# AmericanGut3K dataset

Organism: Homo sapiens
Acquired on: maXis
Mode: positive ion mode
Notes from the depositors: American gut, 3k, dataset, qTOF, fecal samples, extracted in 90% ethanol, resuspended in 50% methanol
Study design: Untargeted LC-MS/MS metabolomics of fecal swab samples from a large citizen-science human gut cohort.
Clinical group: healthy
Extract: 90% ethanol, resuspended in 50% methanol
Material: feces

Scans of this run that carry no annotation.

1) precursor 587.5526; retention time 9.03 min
587.548;100.00 227.201;20.13 117.089;19.80 585.467;16.81 585.392;13.48 87.045;13.15 567.555;11.82 207.132;9.99 585.608;9.32 558.005;7.99 255.228;7.49 161.125;7.32 255.180;7.32 171.137;6.82 95.053;6.49 566.540;6.49 247.824;6.16 563.383;5.99 186.122;5.82 548.539;5.33 108.085;5.16 101.058;4.99 133.089;4.99 395.337;4.99 543.340;4.99 550.577;4.99 584.445;4.99 115.077;4.82 135.118;4.82 175.130;4.82 199.170;4.82 228.919;4.82 266.284;4.82 352.245;4.82 582.723;4.82 491.312;4.66

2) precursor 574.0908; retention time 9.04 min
175.133;100.00 117.091;56.35 571.424;55.03 186.122;51.32 233.175;37.30 273.189;30.42 81.030;28.30 429.283;26.46 487.324;23.01 87.043;21.69 118.090;21.17 215.141;17.99 166.128;17.46 99.079;16.93 572.426;15.87 253.206;15.61 244.169;15.34 389.254;14.03 447.295;12.70 221.154;12.43 446.285;12.43 200.125;11.90 572.029;11.90 201.815;11.64 571.989;11.64 204.154;11.38 407.311;11.11 137.105;10.85 101.099;10.58 158.126;10.31 215.171;10.05 349.253;9.79 195.153;9.52 115.072;9.26 119.099;9.26 503.315;9.26

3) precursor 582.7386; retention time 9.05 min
580.393;100.00 580.885;67.87 561.488;24.63 117.091;24.16 255.235;23.67 282.282;23.19 186.125;22.95 81.030;21.74 256.239;20.78 580.563;18.12 266.284;17.15 562.496;16.91 447.298;15.70 115.074;15.22 283.266;14.73 477.318;13.77 476.000;13.53 81.072;13.05 244.175;12.08 198.915;11.83 228.210;11.35 234.196;11.35 580.468;11.35 336.330;11.11 157.071;9.91 310.310;9.91 400.264;9.91 429.284;9.91 282.698;9.42 247.824;9.18 228.820;8.94 292.220;8.94 199.171;8.70 475.174;8.70 146.120;8.45 185.151;8.45

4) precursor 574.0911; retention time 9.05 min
117.092;100.00 175.132;66.31 215.144;42.50 233.173;41.92 87.044;37.96 81.032;28.61 331.214;26.34 244.167;22.09 571.410;21.25 99.079;20.68 108.086;19.54 313.198;18.41 234.189;17.57 389.249;17.29 429.287;16.71 157.117;15.87 204.153;15.87 505.351;15.87 121.104;15.58 371.251;14.73 273.188;14.45 291.225;14.45 81.069;13.88 369.249;13.60 157.106;12.74 186.125;12.74 320.253;12.74 271.766;12.46 572.462;12.18 500.352;11.90 572.418;11.90 523.399;11.33 119.083;11.05 233.080;10.48 279.239;10.48 367.122;10.20

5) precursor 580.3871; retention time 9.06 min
580.387;100.00 255.232;16.87 227.202;16.75 561.492;13.39 81.031;11.72 282.276;11.72 324.288;10.41 233.175;9.69 101.058;9.45 577.492;9.45 117.091;8.85 175.133;8.49 299.305;6.70 577.924;6.22 562.496;6.10 145.917;5.98 281.302;5.98 324.316;5.26 341.315;5.26 577.358;5.14 577.855;4.54 113.098;4.43 371.246;4.43 203.131;4.19 266.135;4.19 415.351;4.07 578.424;4.07 310.303;3.83

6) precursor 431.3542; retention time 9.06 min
98.985;100.00 431.351;41.24 167.070;18.70 429.315;8.27 429.282;7.97 116.994;7.87 177.092;7.58 161.062;6.40 193.088;6.10 189.089;5.41 168.073;5.02 165.090;4.82 85.102;4.43 181.100;4.33 211.114;4.03 151.076;3.84 233.167;3.15 205.190;3.05 149.066;2.95 180.102;2.95 247.131;2.95 145.064;2.56 175.076;2.56 215.181;2.56 296.163;2.56 375.302;2.56 207.103;2.46 166.062;2.36 183.071;2.36 429.223;2.36 128.061;2.26 203.107;2.26 248.135;2.26 395.371;2.26 169.075;2.17 164.113;2.07

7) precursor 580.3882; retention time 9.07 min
580.390;100.00 117.092;25.98 255.229;17.96 227.197;15.72 233.174;14.83 577.901;14.54 215.147;10.39 296.252;10.39 175.135;10.24 186.123;10.24 578.416;10.09 137.134;9.34 324.292;9.20 535.526;9.05 81.032;8.46 331.211;8.46 99.081;8.16 281.243;7.57 561.482;7.57 310.317;6.82 577.327;6.68 256.236;6.08 267.174;6.08 418.350;5.94 89.061;5.79 99.115;5.64 562.501;5.64 141.131;5.49 267.149;5.04 279.226;4.90

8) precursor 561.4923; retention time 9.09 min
310.311;100.00 282.280;86.52 281.295;13.77 327.336;11.65 299.307;10.60 561.489;9.63 309.328;8.72 558.375;5.96 559.380;4.93 311.318;4.21 558.871;2.82 283.285;2.53

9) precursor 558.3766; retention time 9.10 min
558.372;100.00 255.233;24.38 227.204;20.31 556.369;18.51 124.088;14.00 283.267;13.77 556.441;13.55 391.211;11.06 147.062;10.83 555.447;10.61 264.271;9.93 133.972;9.70 219.211;9.70 265.220;9.25 256.237;8.58 175.074;8.35 109.108;8.12 515.310;8.12 214.138;7.90 139.076;7.67 335.298;7.67 149.133;7.45 435.382;7.22 163.144;7.00 546.120;6.77 228.226;6.55 261.182;6.55 265.247;6.55 419.395;6.55 87.043;6.32 135.081;6.32 171.141;6.32 181.163;6.32 300.255;6.32 390.220;6.32

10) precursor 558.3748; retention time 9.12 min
558.370;100.00 87.045;38.01 255.233;23.39 124.086;22.80 265.261;18.71 537.513;18.42 539.409;14.04 279.249;12.57 139.151;11.99 555.429;11.11 167.142;10.82 233.136;10.82 257.080;10.82 117.093;10.53 500.734;9.94 251.261;9.65 282.285;9.65 321.249;9.36 503.344;9.36 136.124;9.06 543.490;9.06 555.370;8.77 137.135;8.48 189.109;8.48 391.368;8.48 284.268;8.18 298.179;8.18 542.428;8.18 175.132;7.89 264.195;7.89 556.404;7.89 333.188;7.60 335.216;7.60 555.561;7.60 205.165;7.31 209.887;7.31

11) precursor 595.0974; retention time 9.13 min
175.135;100.00 186.123;63.09 117.089;50.78 575.498;38.16 313.273;37.55 244.165;30.76 310.312;30.15 146.116;29.54 233.173;26.76 215.158;25.54 593.596;25.22 311.289;24.30 337.252;23.07 87.045;22.77 99.078;19.08 355.065;18.77 389.265;18.77 593.523;18.77 311.257;17.24 291.217;16.00 593.448;15.70 100.085;14.77 282.277;14.47 323.227;14.47 407.294;14.47 239.236;13.84 255.233;13.84 338.282;13.84 81.030;13.54 227.199;12.93 148.913;12.61 224.174;12.30 261.168;12.00 161.121;11.69 314.276;10.77 327.344;10.77

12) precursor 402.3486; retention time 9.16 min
402.350;100.00 137.060;20.31 138.068;19.27 177.087;11.15 136.047;4.58 400.314;4.06 151.074;3.55 191.106;3.55 400.351;3.40 163.075;2.66 382.277;2.58 192.114;2.44 147.076;2.36 299.171;2.36 360.346;2.29 133.085;2.14 123.045;2.07 329.106;1.92 277.203;1.85 297.070;1.85 195.122;1.77 79.056;1.63 191.037;1.63 83.082;1.55 106.042;1.55 150.066;1.55 149.094;1.48 159.082;1.33 178.096;1.33 400.681;1.18

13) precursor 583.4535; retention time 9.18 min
581.440;100.00 583.456;45.24 117.092;4.58 175.133;3.68 81.032;2.61 133.087;2.31 280.260;2.23 214.131;2.14 261.174;2.14 558.007;2.10

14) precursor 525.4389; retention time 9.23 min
522.601;100.00 525.443;99.02 523.596;47.90 160.075;46.63 177.103;42.11 510.488;27.00 159.097;20.58 508.435;19.29 130.063;18.65 507.427;18.01 349.332;15.11 264.272;14.47 226.040;13.83 504.447;11.58 506.425;10.93 509.368;10.61 238.022;10.29 327.198;9.97 238.252;9.64 107.083;9.33 217.023;9.33 481.473;9.33 412.784;8.68 523.439;8.68 187.156;8.36 523.280;8.36 523.557;8.36 109.103;8.04 201.167;8.04 262.244;8.04 282.276;7.71 492.413;7.71 227.198;7.07 256.229;7.07 411.341;7.07 411.219;6.43

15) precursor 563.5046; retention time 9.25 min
282.280;100.00 310.310;89.99 561.328;26.10 311.313;24.32 299.305;22.45 281.295;20.85 561.494;14.47 327.339;13.22 309.328;11.62 283.278;11.09 561.390;8.52 263.234;7.63 262.254;5.15 515.313;4.88 164.122;4.08 542.506;3.90 560.386;3.90 312.305;3.81 175.134;3.73 245.219;3.37 560.459;3.37 281.256;3.28 525.469;3.11 117.094;3.02 192.156;3.02 553.309;3.02 312.335;2.93 125.118;2.75 181.160;2.75 171.112;2.66 228.204;2.66 250.250;2.66 284.205;2.66 515.368;2.66 328.044;2.57 99.114;2.48

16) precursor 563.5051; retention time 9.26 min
310.310;100.00 282.278;82.13 561.323;35.82 327.338;25.49 311.312;21.14 281.297;17.76 283.280;14.48 299.303;14.18 309.326;11.00 561.400;8.59 561.490;7.92 328.343;6.18 544.528;5.11 263.240;4.34 560.394;4.25 300.318;3.96 87.047;3.57 137.066;3.57 113.961;3.48 306.222;3.48 544.370;3.38 165.131;3.28 183.143;3.28 310.260;3.19 525.448;3.19 494.581;2.99 128.998;2.90 176.152;2.90 183.213;2.90 81.071;2.70 100.077;2.70 133.098;2.70 117.094;2.51 136.072;2.51 147.116;2.51 155.178;2.51

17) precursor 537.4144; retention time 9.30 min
282.279;100.00 537.409;97.61 281.299;21.31 255.234;16.05 299.305;12.10 283.259;11.58 116.041;10.27 101.065;9.21 375.298;8.95 289.238;8.69 517.581;8.69 287.010;8.42 535.329;8.42 265.273;8.16 217.805;7.89 251.045;7.89 292.211;7.63 283.314;7.10 535.431;7.10 137.096;6.84 285.008;6.84 283.724;6.58 367.381;6.32 187.150;6.05 136.125;5.79 198.909;5.79 268.285;5.79 281.053;5.79 431.396;5.79 347.736;5.53 270.845;5.26 301.051;5.26 518.476;5.26 281.758;5.00 283.286;5.00 535.504;5.00

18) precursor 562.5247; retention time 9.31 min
282.281;100.00 310.310;78.37 559.375;17.48 309.325;15.39 327.336;12.50 545.519;11.92 281.297;11.80 562.520;9.61 544.499;9.38 283.287;7.64 311.319;7.64 310.277;6.37 81.071;6.02 227.197;4.63 311.250;4.63 543.474;4.51 299.310;4.40 529.435;4.40 123.123;4.28 309.277;4.28 363.304;4.28 457.284;4.28 119.089;4.05 189.125;3.93 560.380;3.82 336.332;3.70 559.520;3.70 520.941;3.59 559.849;3.59 85.103;3.47 261.171;3.24 280.766;3.24 351.200;3.24 147.120;3.12 263.222;3.01 299.265;3.01

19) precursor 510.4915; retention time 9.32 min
236.242;100.00 492.482;34.06 508.582;25.54 508.545;19.23 493.482;17.03 254.246;15.58 264.266;13.87 282.273;13.13 98.986;12.41 237.244;11.92 256.262;11.44 161.082;8.51 328.203;8.03 453.277;8.03 137.137;7.79 109.103;7.54 283.287;7.54 89.059;7.30 176.112;7.30 327.200;7.30 116.996;7.06 188.908;7.06 157.130;6.57 265.270;6.57 215.166;6.32 352.227;6.32 353.237;6.32 185.170;5.84 185.196;5.84 337.210;5.60 492.426;5.60 462.473;5.35 468.435;5.35 175.145;5.11 239.142;5.11 383.277;5.11

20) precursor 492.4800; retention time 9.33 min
98.984;100.00 267.170;41.63 236.240;30.76 115.074;14.93 117.001;14.48 465.396;13.12 259.160;12.67 269.295;10.86 487.714;9.95 233.226;9.50 419.238;9.50 453.327;9.50 242.289;8.60 445.366;8.60 237.243;7.69 474.461;7.69 283.260;7.24 393.396;7.24 490.424;7.24

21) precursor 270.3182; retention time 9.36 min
270.315;100.00 149.144;10.33 157.100;6.49 137.096;6.20 252.217;6.20

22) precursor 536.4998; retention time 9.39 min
282.281;100.00 518.498;37.84 262.250;24.66 283.282;14.55 299.308;14.21 281.294;14.04 264.263;11.30 284.293;10.78 146.115;8.73 274.277;8.22 198.906;8.05 519.502;8.05 534.430;7.88 263.263;7.19 533.334;7.19 87.043;6.68 500.473;6.68 280.264;6.51 81.074;6.34 154.062;6.34 371.097;6.34 203.003;5.99 211.827;5.99 265.261;5.82 237.238;5.65 360.270;5.65 395.220;5.65 200.117;5.48 272.264;5.48 520.503;5.48 260.966;5.31 265.011;5.31 311.305;5.31 490.238;5.14 103.069;4.79 200.099;4.62

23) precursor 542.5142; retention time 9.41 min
524.509;100.00 252.268;75.78 542.510;60.50 270.278;35.45 525.503;34.86 253.274;23.34 256.262;21.03 272.258;19.59 540.299;17.87 97.101;17.29 526.513;13.55 449.202;13.26 240.266;12.96 271.285;12.96 87.045;12.68 540.456;12.39 204.158;10.95 206.197;10.66 540.531;10.38 254.278;9.51 303.319;9.22 265.219;8.94 506.498;8.94 205.142;8.36 229.199;8.36 278.852;8.36 480.419;8.36 192.090;7.78 288.301;7.78 81.071;7.20 287.238;7.20 126.061;6.92 235.014;6.92 311.295;6.92 539.541;6.92 519.447;6.63

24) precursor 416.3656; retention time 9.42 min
416.365;100.00 151.075;64.75 191.107;12.68 150.067;12.32 152.081;9.41 177.091;4.68 123.079;3.18 414.381;1.73 153.088;1.64 124.090;1.61 192.113;1.61 122.073;1.57 145.099;1.54 119.084;1.52 135.081;1.40

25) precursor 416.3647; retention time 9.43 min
416.365;100.00 151.075;65.28 191.106;17.82 150.068;11.95 152.081;8.87 177.090;4.83 205.123;3.17 164.085;2.69 135.080;2.46 123.081;1.71 165.094;1.54 192.111;1.52 137.060;1.46 163.076;1.39

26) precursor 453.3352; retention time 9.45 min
453.332;100.00 187.035;58.54 98.987;8.39 392.337;5.44 257.247;4.97 283.175;4.81 451.359;4.66 451.206;4.19 450.305;3.88 125.136;3.73 261.176;3.73 171.139;3.57 436.419;3.41 253.022;2.95 213.178;2.80 137.093;2.64 451.275;2.64 435.369;2.48

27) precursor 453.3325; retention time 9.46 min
453.335;100.00 187.037;37.96 84.043;7.89 396.319;6.82 211.108;5.97 451.318;5.97 125.134;5.76 451.286;5.33 242.281;5.12 188.040;4.90 270.318;4.90 299.238;4.90 171.146;4.48 353.230;4.48 396.152;4.48 450.372;4.48 189.038;4.05 350.340;3.84 441.307;3.84

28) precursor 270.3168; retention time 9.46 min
270.315;100.00 92.057;6.01 88.075;4.11 228.160;3.96 226.247;3.48 225.034;3.16 227.255;3.01 152.108;2.85

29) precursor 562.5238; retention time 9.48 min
282.280;100.00 264.270;87.19 310.310;86.16 559.379;51.93 544.512;45.01 560.385;36.05 545.515;34.41 283.287;19.35 262.256;18.73 309.328;15.68 526.500;15.68 311.310;15.48 265.270;14.25 457.274;13.24 281.294;12.63 327.334;10.99 117.090;9.98 189.156;9.78 305.254;9.57 515.316;9.57 139.115;9.37 299.302;8.96 327.309;8.96 121.100;8.35 544.466;7.33 253.275;6.52 151.145;6.31 308.291;6.31 209.151;6.11 547.522;6.11 131.090;5.91 393.363;5.91 559.488;5.91 137.124;5.70 229.156;5.70 273.193;5.70

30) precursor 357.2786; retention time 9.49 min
357.276;100.00 201.168;15.30 355.266;11.59 355.292;10.51 355.244;10.20 81.069;9.74 338.342;9.27 261.183;9.12 121.100;8.50 93.070;8.04 163.146;7.88 161.132;7.57 177.166;7.26 310.307;6.80 339.273;6.80 215.180;6.65 132.091;6.49 143.087;6.34 338.374;6.34 195.110;6.18 149.135;5.41 296.186;5.41 159.115;5.26 111.082;5.10 295.238;5.10 227.144;4.95 275.199;4.95 229.170;4.64 109.102;4.48 133.099;4.48 149.098;4.48 176.150;4.48 189.135;4.33 250.185;4.33 244.181;4.17 147.104;3.86

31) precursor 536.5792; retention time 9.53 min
536.580;100.00 282.279;39.09 281.295;9.16 284.298;7.87 264.269;7.09 518.496;6.45 262.257;6.37 520.501;5.37 519.480;5.30 256.266;4.58 283.285;4.51 311.304;3.94 198.911;3.65 87.043;3.51 235.203;3.51 299.305;3.36 285.300;2.93 492.891;2.93 534.339;2.79 144.934;2.65 175.136;2.65 271.192;2.65 371.102;2.65 252.276;2.51 123.116;2.36 137.130;2.29 172.170;2.22 485.475;2.15 533.372;2.15 116.854;2.08 115.070;2.01 169.099;2.01 307.265;2.01 477.303;2.01 282.145;1.93 284.241;1.93

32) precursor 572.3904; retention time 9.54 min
572.396;100.00 570.448;15.77 227.199;15.50 283.260;15.25 311.296;12.56 569.322;11.77 163.152;8.02 570.290;7.75 332.243;7.49 370.261;7.49 569.210;7.49 81.069;7.22 569.575;7.22 177.052;6.95 271.244;6.95 557.475;6.95 249.939;6.68 308.264;6.68 569.389;6.68 569.908;6.68 534.292;6.41 552.543;6.41 117.090;6.15 273.182;6.15 313.204;6.15 529.455;6.15 522.149;5.88 553.467;5.88 568.330;5.88 91.052;5.62 466.401;5.62 184.204;5.35 427.264;5.35 553.540;5.35 481.163;5.08

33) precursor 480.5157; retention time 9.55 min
480.511;100.00 98.985;10.40 228.235;3.98 100.985;3.44 157.156;3.26 465.388;3.07 201.145;2.98 133.084;2.80 123.117;2.71 213.204;2.71 333.244;2.62 368.385;2.53 437.359;2.44 155.011;2.35 271.805;2.35 381.332;2.35 256.259;2.26 412.405;2.26 459.401;2.26 455.420;2.08 462.388;2.08 478.269;2.08 87.042;1.99 153.090;1.99 282.287;1.99 436.361;1.81 131.068;1.72 465.956;1.72 114.938;1.63 414.416;1.63 432.336;1.63 268.170;1.45 284.268;1.45 402.809;1.45

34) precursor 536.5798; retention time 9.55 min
536.580;100.00 282.279;31.15 262.251;17.24 284.295;17.24 518.492;10.76 281.300;8.58 283.284;7.82 299.302;7.07 263.256;5.04 87.046;4.21 285.300;3.91 300.308;3.54 534.498;3.39 211.988;3.09 281.274;2.86 533.307;2.63 519.502;2.56 297.284;2.41 201.203;2.26 517.862;2.26 226.903;2.18 282.314;2.18 79.053;2.11 300.281;2.11 225.186;2.03 270.316;1.96 487.838;1.96 252.264;1.88 532.065;1.88 534.557;1.88 331.022;1.81 501.477;1.81 185.134;1.73 191.000;1.73 193.194;1.73 493.464;1.73

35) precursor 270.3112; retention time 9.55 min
270.315;100.00 85.101;4.31 209.153;3.16 251.164;2.73

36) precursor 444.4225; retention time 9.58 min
444.425;100.00 165.089;39.90 175.113;27.66 434.226;27.13 122.098;26.60 191.915;25.00 106.073;20.75 105.067;19.15 137.133;15.96 194.141;15.96 225.039;15.96 133.086;14.90 359.025;14.90 442.415;13.83 203.179;12.77 325.231;12.77 442.338;12.77 117.093;12.24 103.105;11.70 107.968;11.70 195.114;11.70 273.197;11.70 399.193;11.70 121.103;11.17 300.065;10.10 233.177;9.57 309.230;9.57 163.078;9.04 396.380;9.04 399.240;9.04

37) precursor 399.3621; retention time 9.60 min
399.365;100.00 123.085;11.21 83.091;7.65 109.062;6.59 247.243;6.41 206.193;5.87 270.317;5.51 199.074;5.16 323.248;5.16 352.323;5.16 105.074;4.98 191.148;4.80 202.083;4.63 145.109;4.45 97.061;4.27 79.052;4.09 131.067;4.09 137.129;4.09 215.173;4.09 327.298;4.09 329.315;4.09 123.117;3.92 221.119;3.92 377.196;3.92 292.333;3.74 345.000;3.74 394.223;3.74 175.059;3.56 185.130;3.56 382.355;3.56 115.051;3.38 173.125;3.38 273.142;3.38 397.358;3.38 397.395;3.20 133.105;3.02

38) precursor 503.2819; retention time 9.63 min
503.281;100.00 501.379;18.70 501.336;9.88 173.137;7.14 410.732;7.14 85.103;6.72 500.453;6.51 311.293;6.30 177.095;5.88 475.287;5.67 465.284;5.46 265.247;5.04 471.353;4.83 458.387;4.62 250.248;4.41 105.071;4.20 281.219;3.78

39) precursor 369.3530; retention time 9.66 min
369.349;100.00 135.119;24.51 161.132;21.73 203.181;21.17 119.088;20.06 191.180;15.60 367.323;15.32 165.158;14.76 95.083;14.49 183.187;13.37 149.131;12.26 273.262;12.26 123.115;11.98 215.182;11.15 259.238;10.58 109.105;10.31 131.085;9.47 259.205;9.47 151.155;8.91 85.100;8.64 137.135;7.80 147.114;7.80 163.146;7.80 260.245;7.52 177.163;7.24 189.165;7.24 136.039;6.68 161.041;6.68 201.166;6.68 275.267;6.41 327.294;6.41 349.253;6.13 107.089;5.85 175.145;5.57 235.249;5.01 283.259;4.74

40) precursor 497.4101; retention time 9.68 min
497.409;100.00 494.566;47.95 495.565;23.12 465.383;11.73 87.043;9.56 494.474;8.31 494.518;6.95 495.384;5.58 98.985;4.78 137.131;4.67 203.128;4.21 259.177;4.10 205.134;3.99 113.133;3.76 268.183;3.76 466.377;3.76 319.141;3.64 353.255;3.30 133.087;3.07 199.172;3.07 187.038;2.85 355.095;2.85 468.759;2.85 190.133;2.73 205.105;2.73 208.102;2.73 419.331;2.73 470.406;2.73 495.244;2.73 179.828;2.62 435.191;2.62 494.410;2.62 249.195;2.51 267.164;2.39 343.826;2.39 457.337;2.39
